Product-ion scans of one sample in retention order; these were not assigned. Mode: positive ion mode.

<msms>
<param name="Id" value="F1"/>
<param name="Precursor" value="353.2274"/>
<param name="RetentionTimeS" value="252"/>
<x>93.0680 153.0537 171.0135 191.0627 195.1002 207.0735 239.1956 258.2121 298.2963 311.0762 317.1571 318.1929 329.7305 335.1919 343.0789 346.6640 346.7047 351.1488 351.1868 351.2137 351.2601 353.2307</x>
<rel_int>5 6 5 5 5 6 5 7 5 7 5 5 5 5 5 6 5 7 12 6 7 100</rel_int>
</msms>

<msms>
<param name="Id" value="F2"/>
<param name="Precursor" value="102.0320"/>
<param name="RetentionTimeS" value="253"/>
<x>78.9718 79.0187 79.0656 86.9864 88.0209 89.9780 91.0272 97.0264 97.0516</x>
<rel_int>14 59 6 17 100 18 33 67 4</rel_int>
</msms>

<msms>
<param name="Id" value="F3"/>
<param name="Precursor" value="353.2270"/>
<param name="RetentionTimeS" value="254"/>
<x>97.0966 121.0379 123.1159 139.1155 158.0376 166.0888 173.0967 189.1282 194.1534 230.8875 231.0630 231.1447 254.2522 297.0772 305.1653 311.1498 335.2209 336.1581 336.8810 351.2089 351.2926 353.2288</x>
<rel_int>9 12 9 7 9 10 7 13 7 8 8 9 9 7 18 12 7 10 8 7 8 100</rel_int>
</msms>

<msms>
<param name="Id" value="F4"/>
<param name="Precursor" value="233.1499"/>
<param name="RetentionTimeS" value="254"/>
<x>98.9785 99.0815 127.8600 150.9753 160.1034 172.0457 183.0416 183.1035 184.0932 185.0906 186.9204 192.9435 193.9732 204.0858 211.1090 211.9736 215.0562 216.1433 217.1422 220.1114 230.0144 233.1525</x>
<rel_int>12 10 13 11 13 14 11 10 20 18 11 15 16 16 19 10 13 16 11 15 12 100</rel_int>
</msms>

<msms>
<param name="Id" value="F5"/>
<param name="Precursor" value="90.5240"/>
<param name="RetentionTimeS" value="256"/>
<x>79.0191 81.5212 88.0224 88.5245</x>
<rel_int>58 19 100 19</rel_int>
</msms>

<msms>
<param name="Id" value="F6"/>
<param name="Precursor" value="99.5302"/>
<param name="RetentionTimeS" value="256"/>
<x>79.0143 80.9866 88.0067 88.0214 88.0334 91.0287 97.0319 97.9969</x>
<rel_int>62 25 31 100 36 37 32 20</rel_int>
</msms>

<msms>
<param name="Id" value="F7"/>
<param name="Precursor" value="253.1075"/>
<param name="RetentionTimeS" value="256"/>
<x>101.0971 107.0818 109.1055 118.0567 125.0980 150.0962 150.1254 151.1147 153.0249 154.0944 155.0123 163.1142 164.9596 170.0465 171.0491 172.0448 179.0383 184.1526 222.1119 225.0909 226.0892 253.1071</x>
<rel_int>15 15 16 17 13 14 16 16 14 15 16 26 14 26 19 20 15 36 16 14 13 100</rel_int>
</msms>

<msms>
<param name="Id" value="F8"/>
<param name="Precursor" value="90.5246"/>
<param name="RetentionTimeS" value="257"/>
<x>78.9983 79.0164 82.9887 84.9932 88.0028 88.0233</x>
<rel_int>51 100 21 38 41 94</rel_int>
</msms>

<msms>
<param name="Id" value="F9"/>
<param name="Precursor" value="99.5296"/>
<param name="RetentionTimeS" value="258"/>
<x>78.9979 88.0047 88.0213 95.0600 96.0892 97.0109 97.0274</x>
<rel_int>50 44 100 14 7 92 43</rel_int>
</msms>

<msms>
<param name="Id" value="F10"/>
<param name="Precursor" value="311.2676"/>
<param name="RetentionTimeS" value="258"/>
<x>114.0937 120.0523 140.0395 155.1784 195.1446 197.1990 198.1815 204.9823 211.1283 213.0112 214.0125 223.0858 229.0042 230.8874 245.1449 251.1485 271.1166 289.9612 293.2566 294.1480 294.2674 311.2722</x>
<rel_int>30 13 15 13 18 13 15 13 14 12 14 15 12 13 13 25 15 14 34 13 13 100</rel_int>
</msms>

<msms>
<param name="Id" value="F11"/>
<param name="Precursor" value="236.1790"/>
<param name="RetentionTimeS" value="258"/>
<x>83.0830 85.1033 95.0848 109.1056 123.1180 165.1590 171.1105 172.1161 175.1476 176.9792 183.0038 183.1654 184.1822 188.9913 192.1397 194.9889 198.0131 208.1545 213.0046 226.2114 231.0205 236.1824</x>
<rel_int>31 34 25 26 27 30 100 24 31 31 29 29 33 28 37 39 27 32 39 30 55 71</rel_int>
</msms>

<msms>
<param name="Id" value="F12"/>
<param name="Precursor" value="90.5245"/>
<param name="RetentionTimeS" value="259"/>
<x>79.0161 88.0237 88.1055</x>
<rel_int>64 100 11</rel_int>
</msms>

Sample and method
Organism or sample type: Homo sapiens
Instrument: maXis
Run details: extract: ethanol-water (1:1); method: maXis Impact, ESI positive; time: 4 months after first collection (Time2); material: hand skin swab
Data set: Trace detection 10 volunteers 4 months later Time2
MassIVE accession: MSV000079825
